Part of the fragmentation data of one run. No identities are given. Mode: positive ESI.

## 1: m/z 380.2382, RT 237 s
# Ion m/z,Relative intensity
377.2317,100
195.0986,64
211.1104,60
159.1153,58
301.2177,53
209.1185,48
131.0831,47
161.1000,43
310.1230,42
361.1888,42
310.1720,39
241.1942,39
360.2174,39
126.0982,36
229.1654,36
350.2367,33
352.2059,33
289.1819,32
145.1010,31
187.9509,31
246.1625,31
378.2241,31
188.0764,30
226.0161,30
237.1082,30
111.1119,29
191.1043,29
226.2046,29

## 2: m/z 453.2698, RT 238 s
# Ion m/z,Relative intensity
293.1723,100
451.2993,49
407.2383,49
267.1299,43
321.1999,42
281.1925,38
451.2589,38
415.2389,34
367.1931,34
391.2575,34
408.2354,33
435.2722,30
245.1644,29
283.1493,29
305.1976,28
277.1107,28
187.0788,27
147.0107,26
381.2441,26
405.2395,26
310.1825,26
347.2248,26
117.0666,25
140.9836,25
229.1923,25
307.1198,25
233.1233,24
288.1496,24

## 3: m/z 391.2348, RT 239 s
# Ion m/z,Relative intensity
311.1814,100
245.1506,49
345.1692,32
244.1444,32
389.2297,24
231.1028,23
351.1817,22
207.1007,19
221.1496,19
346.1387,18
312.1807,18
347.2215,17
118.9463,17
289.2182,17
344.7057,16
251.1522,16
159.1197,15
180.0686,15
181.0848,15
86.9165,15
137.0159,15
250.1288,15
331.1865,15
158.0996,14
179.1056,14
189.0520,14
292.2007,14
129.0585,14

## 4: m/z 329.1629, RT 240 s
# Ion m/z,Relative intensity
251.1627,100
252.1653,16
327.1565,8
259.1212,7
171.1189,7
317.1790,7
133.0614,7
283.1034,7
97.1046,6
279.1207,6
223.1292,6
249.1535,6
291.2015,6
161.1671,6
219.0958,6
95.0486,6
215.0554,6
253.1668,6
249.1829,6
161.1015,6
289.1505,5
327.2335,5
239.0735,5
117.0073,5
117.9154,5
195.1060,5
213.1248,5
227.1454,5

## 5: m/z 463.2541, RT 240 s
# Ion m/z,Relative intensity
319.1885,100
461.2464,94
447.2677,78
277.1422,69
247.1653,67
332.1891,49
247.1298,45
460.2368,43
353.1924,39
445.2527,39
278.1856,38
317.1789,37
192.1116,36
209.1233,36
233.1147,35
305.1384,31
404.2143,31
448.2792,31
260.1357,31
333.1992,30
431.2884,30
221.1119,29
241.1767,27
277.1750,26
417.2597,25
362.2137,25
429.2572,25
223.1320,24

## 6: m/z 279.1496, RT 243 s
# Ion m/z,Relative intensity
277.1744,100
167.0742,76
223.0787,74
127.0049,69
222.1315,69
173.1283,66
157.1052,64
133.1303,60
204.1140,60
153.0902,58
155.1061,57
229.1595,57
165.9930,55
256.2078,55
223.1768,54
135.1147,53
151.0802,53
165.0865,53
250.1440,53
157.0678,52
167.1050,52
237.1511,52
170.1051,51
171.1241,49
147.0783,48
188.9563,48
210.0881,48
117.0741,47

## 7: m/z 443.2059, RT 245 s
# Ion m/z,Relative intensity
407.2400,100
361.1992,31
408.2433,29
293.1732,12
440.2684,9
362.2017,9
385.2378,8
320.1991,7
294.1725,6
321.1987,5
275.1586,5
339.1383,5
409.2371,5
323.1973,5
306.1792,4
339.1713,4
371.1625,4
143.0802,4
208.1026,4
289.1438,4
390.2342,4
179.0554,4
323.2259,4
95.0157,4
269.0984,4
272.2120,4
342.6510,4
359.0779,4

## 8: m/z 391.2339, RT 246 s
# Ion m/z,Relative intensity
389.2303,100
207.0984,66
244.1427,43
345.1680,23
331.1886,22
243.1342,20
314.1867,18
389.1866,18
313.1749,17
273.1396,17
215.1683,16
221.1147,16
262.1545,15
245.1529,15
347.1491,14
261.1718,13
151.0388,12
263.1140,12
249.1539,12
231.1071,11
304.2012,11
359.2140,11
244.0878,11
239.1139,11
358.1662,11
170.9786,10
286.2210,10
137.0604,10

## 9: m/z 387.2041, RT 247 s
# Ion m/z,Relative intensity
345.1623,100
305.1767,88
207.0990,83
271.1658,74
113.0610,67
277.1828,67
155.1082,66
171.0998,59
308.9736,58
199.0763,51
249.0816,50
385.2251,49
385.1959,47
162.0579,46
102.0453,45
232.9636,44
281.2297,44
165.0919,42
139.0785,41
101.0066,40
348.2104,40
311.1848,39
333.2710,39
155.0543,39
169.0532,39
261.1401,39
309.2094,39
331.2215,39

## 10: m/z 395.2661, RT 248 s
# Ion m/z,Relative intensity
393.2599,100
393.2181,37
392.2478,26
349.2370,20
243.1400,18
289.1795,17
311.1541,16
273.1483,14
207.1014,13
355.1851,13
191.0410,13
269.1903,12
127.1148,12
194.0787,12
287.2382,12
315.2016,12
271.1292,12
320.2218,12
171.0616,12
276.1231,12
343.1371,11
196.1915,11
266.0739,11
155.0714,11
185.1273,11
261.0885,11
203.1484,10
137.0555,10

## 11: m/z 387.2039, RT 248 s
# Ion m/z,Relative intensity
311.1864,100
207.0959,96
289.1757,74
385.2350,70
155.1023,62
105.0707,61
325.1550,47
309.1302,47
315.1924,45
231.1399,42
113.0617,41
125.0188,41
354.6939,41
107.0876,39
196.0661,39
104.0634,38
107.0259,38
193.1249,38
213.0551,38
269.0655,38
326.2020,38
131.0853,37
153.0951,37
311.1506,37
205.1217,36
207.0329,36
248.1774,36
291.2014,36

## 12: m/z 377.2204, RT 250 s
# Ion m/z,Relative intensity
375.2140,100
195.0988,84
290.1875,31
301.2164,20
360.2220,19
359.2136,18
331.1866,18
196.0991,17
301.1763,17
261.1491,15
207.1303,15
225.0775,15
271.1625,14
133.0616,14
203.1087,13
249.1452,13
231.1690,12
165.0551,12
201.1600,12
231.1365,12
150.0618,12
291.1899,12
331.2716,12
273.1817,12
340.1994,12
332.1926,11
361.2447,11
109.0988,11

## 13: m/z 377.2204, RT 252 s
# Ion m/z,Relative intensity
195.0976,100
375.2145,67
290.1852,57
193.0815,33
317.2087,30
374.2330,28
360.2284,28
263.1653,27
291.1897,24
203.1088,23
301.2113,23
225.1612,22
196.1061,21
283.1336,19
273.1853,19
279.1523,19
143.0833,18
275.1651,18
297.1835,17
234.1541,17
187.1085,17
287.1654,17
332.1904,16
347.2280,16
155.0838,15
153.0887,15
117.0676,15
319.2166,15

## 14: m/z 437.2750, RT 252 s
# Ion m/z,Relative intensity
435.2722,100
393.2190,76
291.1620,54
307.1988,54
235.0930,48
292.1686,48
357.2133,47
361.2025,43
117.0073,39
337.1947,38
360.9467,38
124.0771,37
177.0927,37
435.3858,37
163.1158,36
181.0500,36
207.1361,35
219.9184,34
237.1603,34
249.0247,34
397.7509,34
131.0831,33
321.2061,32
394.2628,32
339.0793,32
357.1769,32
355.2264,31
360.0512,31

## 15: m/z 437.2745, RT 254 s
# Ion m/z,Relative intensity
435.2701,100
291.1744,99
293.1726,90
398.7480,73
276.1670,65
211.7993,64
435.2242,64
357.1346,62
330.1391,61
165.0917,59
373.2371,59
237.1651,58
135.0824,56
155.1020,56
389.6524,55
281.1912,51
291.1518,51
281.0726,49
335.2150,49
377.2285,49
239.1444,48
151.0729,47
209.1517,47
109.0240,46
177.1299,45
233.0927,45
303.1813,45
357.1873,45

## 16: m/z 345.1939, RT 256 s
# Ion m/z,Relative intensity
343.2270,100
285.1210,54
173.1346,52
155.1111,50
307.1981,49
237.0776,44
195.1143,42
333.1580,41
211.1105,40
161.0232,36
232.1396,36
309.1391,34
109.1030,33
265.1464,32
177.1245,32
286.2409,32
139.0801,31
242.8299,30
286.1029,30
166.1315,29
182.1201,29
225.1643,29
243.9010,29
249.1514,29
276.0406,29
307.2316,29
306.1686,29
97.0615,28

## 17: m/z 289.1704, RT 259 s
# Ion m/z,Relative intensity
273.1826,100
135.0785,59
287.1235,56
287.1611,56
107.0897,54
119.0862,54
287.2352,52
163.1097,48
173.1335,44
219.1391,44
287.1993,42
185.1304,41
228.0941,40
185.0645,38
274.2000,37
232.0757,36
209.1199,36
223.1678,36
245.1924,36
171.1122,35
118.0753,34
134.9828,34
112.0831,33
151.1193,33
185.0103,33
201.1281,33
197.0901,32
152.9434,32

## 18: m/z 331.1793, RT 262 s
# Ion m/z,Relative intensity
329.1749,100
273.1830,29
109.0631,25
251.1192,19
131.0860,16
291.1998,16
286.1431,15
299.1025,15
301.2057,15
159.1196,14
251.1629,14
257.2026,14
249.1472,14
135.1124,14
153.0951,13
175.0804,13
218.1189,13
205.1468,13
177.1218,13
185.1079,13
211.1436,13
235.1371,13
149.1316,12
232.9346,12
261.8545,12
274.1737,12
205.0448,12
213.1742,12

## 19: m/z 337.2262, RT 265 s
# Ion m/z,Relative intensity
335.2198,100
335.2622,33
307.1949,28
277.2166,24
275.1960,21
219.1369,18
243.1734,18
335.1785,18
321.2083,18
163.1082,18
217.1639,18
237.1450,17
155.1061,16
258.2697,16
201.1339,16
133.1004,14
125.1034,14
139.0806,13
191.1043,13
124.0084,12
173.0953,12
225.1732,12
165.1351,12
245.1077,12
279.1606,12
226.1567,12
291.2116,12
157.0991,11

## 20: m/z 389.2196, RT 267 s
# Ion m/z,Relative intensity
278.1716,100
150.0553,78
207.0978,76
163.0751,61
247.1322,51
349.2094,50
219.1348,48
237.1448,43
350.7097,43
261.1463,40
387.2179,39
128.0746,37
277.1771,37
348.1577,36
93.0664,34
281.1691,34
335.2605,34
312.1843,34
173.1292,33
135.1169,32
137.0951,32
149.0214,32
346.2035,32
285.1541,32
98.9735,31
129.0675,31
160.1983,31
245.1923,31

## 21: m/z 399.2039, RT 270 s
# Ion m/z,Relative intensity
339.1926,100
340.1951,30
357.2051,12
331.2306,8
137.1351,7
316.1597,7
320.2350,7
159.0824,7
311.1994,6
341.2093,6
365.1562,6
299.2099,6
213.0759,6
109.0990,6
275.1061,6
290.2180,6
396.2866,6
200.0858,6
255.0215,6
348.2180,6
275.2000,6
383.1858,6
271.2078,5
279.0881,5
132.9148,5
170.1081,5
240.2293,5
354.1777,5

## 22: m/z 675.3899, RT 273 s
# Ion m/z,Relative intensity
349.1993,100
347.2191,23
350.2013,22
307.1516,7
351.2042,6
673.3621,4
308.1559,4
348.2245,4
323.1171,3
346.2093,3
345.2048,3
305.1034,2
353.1704,2
371.1761,2

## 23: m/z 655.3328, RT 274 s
# Ion m/z,Relative intensity
349.1992,100
345.2029,35
331.1868,32
346.2041,24
350.2029,18
347.2190,14
332.1939,11
307.1534,11
329.1437,9
348.2264,7
337.2316,6
347.1481,6
297.1010,6
266.0772,5
278.0777,5
279.0845,5
155.0912,4
351.2939,4
347.6754,4
267.0682,4
265.0736,4
281.0058,4
319.1953,4
245.1115,4
287.1607,4
341.8187,4
342.9639,4
561.1663,4

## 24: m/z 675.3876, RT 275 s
# Ion m/z,Relative intensity
349.1981,100
347.2198,44
350.2019,42
353.1682,16
267.1593,15
351.2105,14
673.3619,11
348.2237,10
359.2172,9
307.1509,9
673.2886,8
305.1707,7
345.2034,7
365.1654,7
365.2699,7
352.2072,7
355.1814,6
204.9565,5
214.1342,5
308.1508,5
399.1453,5
284.1638,5
267.8298,5
291.1947,5
367.2163,5
153.0558,5
315.1089,5
352.2532,5

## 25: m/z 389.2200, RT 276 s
# Ion m/z,Relative intensity
387.2169,100
161.0938,48
237.1479,41
383.1738,41
205.1188,39
309.2263,37
215.1058,36
347.6752,36
98.0719,34
347.1287,34
129.0517,34
147.1168,34
185.0564,34
313.1407,34
347.9016,34
288.2746,33
352.1834,33
163.0065,32
205.0504,32
210.1168,32
353.1715,32
332.2176,32
373.2084,31
386.1754,31
151.1070,30
167.0278,30
169.1021,30
180.0952,30

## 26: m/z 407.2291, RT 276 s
# Ion m/z,Relative intensity
405.2233,100
331.1871,76
405.2583,48
289.1723,30
332.1945,21
164.1025,16
392.2527,16
291.1877,15
149.0955,14
221.1034,14
265.1377,14
242.1542,13
163.1158,13
369.6989,13
362.1727,12
347.1619,12
192.0353,12
219.1252,11
342.1829,11
378.2657,11
168.0788,11
167.1063,11
165.0967,11
288.1462,11
364.1865,11
155.1110,11
225.8306,11
280.1256,11

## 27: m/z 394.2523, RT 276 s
# Ion m/z,Relative intensity
391.2455,100
392.2490,36
317.2113,23
164.1053,22
361.2303,21
249.1597,20
306.1370,20
375.1563,20
244.1900,19
309.0969,18
137.0485,18
137.0963,17
279.1738,17
298.1876,17
373.2314,17
165.1097,16
295.2771,16
200.1528,16
245.0771,16
379.1758,16
386.7309,16
142.9800,16
145.1059,16
189.1642,16
217.0620,16
289.0649,16
161.0947,15
261.1850,15

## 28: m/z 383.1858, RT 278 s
# Ion m/z,Relative intensity
347.2197,100
348.2198,31
381.2643,12
275.2049,12
306.1796,10
334.1251,10
381.1978,9
165.0227,9
200.0405,9
152.0015,9
136.0951,8
309.2143,8
131.0896,8
287.1947,8
234.1514,8
274.1494,8
346.2670,8
154.1238,7
189.1124,7
323.1986,7
183.8215,7
165.1250,7
213.0786,7
305.1717,7
349.2397,7
319.1867,7
235.1329,7
331.1633,7

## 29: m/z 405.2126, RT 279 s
# Ion m/z,Relative intensity
289.1759,100
263.1600,90
141.0262,86
361.2461,86
403.2458,86
361.1964,81
338.2376,71
347.6685,69
359.1595,69
290.1882,66
399.0664,64
221.1216,63
386.2426,63
216.0287,60
260.0386,60
279.2010,60
184.0834,57
321.1329,57
195.0479,56
209.0771,56
264.1755,56
403.2098,56
165.0944,55
299.1615,55
306.0436,55
331.1816,55
358.2039,55
214.9186,54

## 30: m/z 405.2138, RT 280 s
# Ion m/z,Relative intensity
319.1855,100
403.2386,81
361.1971,73
289.1832,63
273.1495,53
402.2256,53
270.8607,50
261.1883,47
133.1004,47
359.1525,46
403.2030,44
105.0708,41
139.0454,41
225.1493,41
300.1222,41
152.0848,40
219.0958,39
299.1667,39
176.0745,38
195.1115,38
304.1625,38
199.0367,38
331.1739,38
124.0483,37
253.0924,37
180.0045,36
226.9505,36
268.0382,36

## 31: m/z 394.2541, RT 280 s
# Ion m/z,Relative intensity
392.2497,100
391.2489,99
164.1086,32
317.2127,31
375.2451,25
386.7389,22
390.8001,19
391.3255,18
391.4810,18
128.0612,18
123.1147,18
197.1432,18
205.0932,18
263.1248,18
283.1683,18
219.0722,17
273.1319,17
339.1490,17
151.0753,16
181.1625,16
190.0493,16
259.1051,16
333.1724,16
187.0326,15
315.1902,15
96.0485,15
151.1169,15
178.0447,15

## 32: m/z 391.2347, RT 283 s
# Ion m/z,Relative intensity
389.2290,100
210.1168,5
349.1960,5
299.1537,5
317.2091,3
387.9412,3
370.1773,3
347.1844,3
155.0763,3
255.1258,3
371.2174,3
107.0547,3
149.0542,3
234.2180,3
352.6945,3
162.0576,3
221.2484,3
231.0703,3
331.1462,3
212.1091,3
307.2383,3
195.1309,3
223.0608,3
302.0939,3
191.1070,3
149.1281,3
162.0141,3
202.9300,3

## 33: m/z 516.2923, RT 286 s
# Ion m/z,Relative intensity
397.2440,100
341.2067,77
482.3032,63
484.2902,59
488.3155,58
398.2530,57
301.1492,56
365.2198,53
373.2402,51
267.1071,49
395.2700,48
408.2254,48
305.1419,46
514.2499,45
456.2799,44
310.1994,43
322.1994,41
286.1632,40
314.1949,40
242.1696,39
513.3158,39
325.1317,38
186.0865,36
193.0985,35
256.1599,35
283.1703,35
173.1161,34
240.1238,34

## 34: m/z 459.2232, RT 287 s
# Ion m/z,Relative intensity
391.2444,100
399.2097,41
399.2685,38
389.2298,37
383.2207,36
457.2359,34
377.1132,29
341.1310,28
146.0845,28
392.2436,28
419.2642,25
359.2247,24
401.2205,24
317.1406,24
338.1675,24
107.0856,23
272.1625,23
411.1845,23
277.1890,23
110.0633,22
223.1232,22
241.1704,22
303.1543,22
155.0094,22
201.1649,22
333.1715,22
398.1978,22
159.1196,21

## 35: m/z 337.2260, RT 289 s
# Ion m/z,Relative intensity
335.2201,100
275.2027,83
321.1816,52
335.2556,51
293.2071,48
257.9779,45
273.1880,39
316.7186,39
175.1490,38
193.1319,38
309.6783,38
295.0211,36
315.1608,36
182.1202,35
233.1535,35
279.0279,35
159.1173,34
259.1470,34
321.2646,33
261.1210,32
101.9468,31
131.0855,31
305.2161,31
148.8383,31
179.9619,31
180.9832,31
232.1761,31
277.2140,31

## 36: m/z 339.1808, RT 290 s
# Ion m/z,Relative intensity
337.2358,100
321.1806,28
319.2621,25
130.0849,18
329.2035,16
241.1986,16
262.0352,16
277.2183,16
319.2234,16
159.0775,15
95.0865,15
337.1019,15
269.1129,15
147.1678,14
295.2059,13
171.0332,12
208.9649,12
179.0848,12
205.0536,12
307.2144,12
263.1995,12
131.0868,12
111.0428,11
171.1071,11
262.1525,11
302.2190,11
325.1826,11
157.1030,11

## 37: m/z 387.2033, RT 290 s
# Ion m/z,Relative intensity
347.2177,100
385.2312,56
331.1309,48
191.1101,42
182.1041,38
97.0655,37
291.2324,37
175.1149,36
355.1556,36
95.0856,36
193.0850,36
141.0923,35
349.2439,35
325.2191,34
267.0913,34
277.2181,34
152.0874,33
256.1859,33
264.2013,33
351.1876,32
105.0831,32
153.0141,31
257.1200,31
270.1475,31
323.1796,31
342.2074,31
297.2610,30
307.2354,30

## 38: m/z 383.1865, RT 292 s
# Ion m/z,Relative intensity
347.2202,100
348.2225,26
305.1790,7
173.1321,7
211.1437,7
325.2238,7
259.0798,6
307.1859,6
340.2057,5
161.0764,5
227.1007,5
344.1705,5
271.1671,5
291.1994,5
159.1274,5
362.3171,5
332.8858,5
381.2483,5
212.8549,5
213.1192,5
301.0679,5
207.1478,4
231.1281,4
242.0895,4
265.1142,4
342.1687,4
270.0003,4
381.1436,4

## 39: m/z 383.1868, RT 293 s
# Ion m/z,Relative intensity
347.2198,100
348.2216,31
381.1974,17
305.1684,15
306.1790,13
188.1147,12
181.0554,9
195.1116,9
225.1135,9
117.0719,8
131.0831,8
366.2862,8
321.1873,8
125.0946,8
325.2181,8
308.1881,8
343.1741,8
124.0839,8
267.0945,8
327.1446,8
253.0798,7
289.0423,7
325.1463,7
329.1987,7
265.2080,7
252.9500,7
342.8203,7
83.9349,7

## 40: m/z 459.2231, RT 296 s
# Ion m/z,Relative intensity
177.0886,100
203.1027,55
399.2129,40
391.2437,34
457.2590,27
375.2609,23
147.1291,20
187.1060,19
357.1648,19
398.8635,17
345.8969,17
363.1700,16
344.9759,16
428.1663,16
98.0464,16
246.1472,16
340.1654,16
236.0616,15
401.2138,15
201.1285,15
178.0932,14
314.1421,14
179.1087,14
245.1067,14
244.1468,14
297.1433,14
391.2925,14
151.0730,14

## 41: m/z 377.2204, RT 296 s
# Ion m/z,Relative intensity
375.2500,100
375.2066,23
119.0832,18
75.8804,15
159.1198,12
166.9380,12
215.1111,12
253.9514,12
165.1362,12
217.0975,12
155.0800,11
133.1006,11
135.0802,11
342.3528,11
84.0992,11
105.0696,11
187.1509,11
316.1630,11
171.1127,11
207.0647,11
243.1361,11
331.1938,11
246.1191,10
315.1940,10
318.6795,10
358.2670,10
293.1816,10
300.2046,10

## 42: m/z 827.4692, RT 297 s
# Ion m/z,Relative intensity
391.2447,100
459.2341,17
392.2490,14
393.2532,6
460.2392,4
297.1511,4
295.1784,3
749.3697,3
415.9543,3
183.1126,3
263.1708,3
370.8636,3
192.9606,3
247.1349,3
362.2717,3
394.2656,3
439.1984,3
395.2795,3
255.1643,3
398.2596,3
688.2799,3
812.6310,3
265.0851,2
399.2093,2
475.2298,2
674.2914,2
205.1163,2
281.3030,2

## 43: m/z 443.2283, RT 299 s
# Ion m/z,Relative intensity
383.2212,100
323.1974,20
384.2214,18
399.1483,9
301.2127,9
375.2468,8
323.1653,6
224.1622,6
363.1450,6
122.1056,6
441.3021,6
336.2567,5
170.1028,5
441.2552,5
301.2407,5
395.1995,5
99.0817,5
337.2025,5
343.2150,5
169.1282,5
297.1306,5
404.2194,5
424.2952,5
143.1112,5
223.1663,5
280.1627,5
441.1985,5
126.0626,4

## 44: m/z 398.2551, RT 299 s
# Ion m/z,Relative intensity
396.2760,100
339.1983,78
268.1917,57
308.1530,56
307.1589,55
395.2768,51
309.1811,49
396.7425,41
174.0656,40
323.0901,40
219.0755,39
251.0957,38
318.1193,38
184.0267,37
303.1261,37
204.0318,37
311.1581,36
279.0945,35
307.2319,34
177.1220,34
263.0477,34
289.1779,34
95.0817,33
121.1005,33
135.0154,33
280.1527,33
335.9064,33
151.0742,32

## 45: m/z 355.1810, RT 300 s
# Ion m/z,Relative intensity
325.1814,100
261.1810,55
201.1503,54
353.2262,45
183.1099,42
149.0535,36
295.1648,36
190.1703,35
246.0817,33
220.9410,32
210.0912,31
291.1994,31
292.2045,31
293.2169,29
352.9799,28
277.1773,27
312.9194,27
187.1036,27
198.1031,27
241.1523,27
262.1866,27
235.1696,26
280.1627,26
353.2717,26
143.0826,25
155.1113,25
184.1104,25
207.1020,25

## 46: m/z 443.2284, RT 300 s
# Ion m/z,Relative intensity
383.2179,100
384.2249,63
323.1998,20
401.2381,16
131.0885,15
399.1455,11
288.1295,10
290.6789,10
439.2398,10
213.1627,10
62.9432,10
229.1144,9
327.2224,9
385.2377,9
216.9655,9
213.0930,9
382.2515,9
399.2095,9
198.0694,8
233.0471,8
312.1486,8
441.2421,8
391.2253,8
136.9321,8
191.1485,8
239.1259,8
291.1201,8
400.7175,8

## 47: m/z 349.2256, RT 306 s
# Ion m/z,Relative intensity
347.2214,100
275.1989,29
291.1938,24
289.1832,24
347.1729,15
255.1755,13
234.1668,11
317.2185,11
271.1712,11
290.1861,11
256.1860,11
131.0833,10
195.1389,10
207.1914,10
233.1538,10
276.2111,10
347.1048,10
149.0952,10
281.0463,10
292.1911,10
110.9737,10
183.0831,10
177.1248,9
283.1186,9
158.1024,9
167.9966,9
181.1039,9
309.2089,9

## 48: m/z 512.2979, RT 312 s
# Ion m/z,Relative intensity
484.3162,100
485.3208,52
312.1712,42
466.3084,38
235.1215,31
223.1232,19
450.3184,17
266.1573,16
479.3167,16
238.1465,15
478.3072,15
236.1270,14
221.1082,14
410.2414,14
209.1071,14
369.2413,13
385.1988,13
237.1223,13
486.3192,13
252.1476,12
313.1744,12
482.2831,12
212.1313,11
311.1603,11
451.3162,11
368.2325,11
334.1688,10
396.2281,10

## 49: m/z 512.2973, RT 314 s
# Ion m/z,Relative intensity
484.3165,100
312.1699,56
466.3088,40
485.3185,30
478.3038,19
221.1076,18
239.1517,18
479.3017,17
510.3773,16
225.1453,16
265.1639,15
252.1475,14
382.2166,14
452.2961,14
267.1937,13
309.2135,13
396.2198,13
382.2480,12
235.1262,12
331.1596,12
236.1287,11
369.2373,11
424.2938,11
199.1212,10
133.1028,10
281.1694,10
451.3009,10
336.2271,9

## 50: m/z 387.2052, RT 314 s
# Ion m/z,Relative intensity
385.2398,100
263.1712,75
169.0039,74
277.2151,73
317.2477,72
275.2025,70
349.2429,59
291.1931,58
337.1402,58
249.1429,54
343.6648,53
119.0875,52
351.7246,52
229.1717,51
293.2122,50
290.2143,50
360.2744,50
149.0544,49
261.1435,49
368.1436,49
97.0649,47
243.0875,47
187.1579,46
237.1458,46
258.1996,45
307.1968,45
309.1987,45
348.1879,45

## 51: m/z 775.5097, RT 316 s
# Ion m/z,Relative intensity
391.2449,100
407.2765,50
392.2465,25
408.2779,20
377.2527,9
406.2501,9
389.2278,8
409.2863,8
407.2239,7
393.2554,7
394.2583,6
359.1797,6
351.8217,6
408.2300,6
366.2281,5
459.0915,5
333.2417,5
391.4054,5
579.7655,5
258.1484,5
395.2773,5
623.4155,5
351.2694,5
392.3143,5
530.8319,5
405.0675,5
756.3972,5
263.1587,4

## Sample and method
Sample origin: Cyanobacteria
MS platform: maXis
Study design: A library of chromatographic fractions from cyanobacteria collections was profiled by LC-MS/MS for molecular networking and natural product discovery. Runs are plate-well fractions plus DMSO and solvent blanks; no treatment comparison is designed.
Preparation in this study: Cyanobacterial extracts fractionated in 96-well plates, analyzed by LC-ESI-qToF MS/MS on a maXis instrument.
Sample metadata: method: LC-ESI-qToF MS/MS, maXis
Project: Cyanobacteria
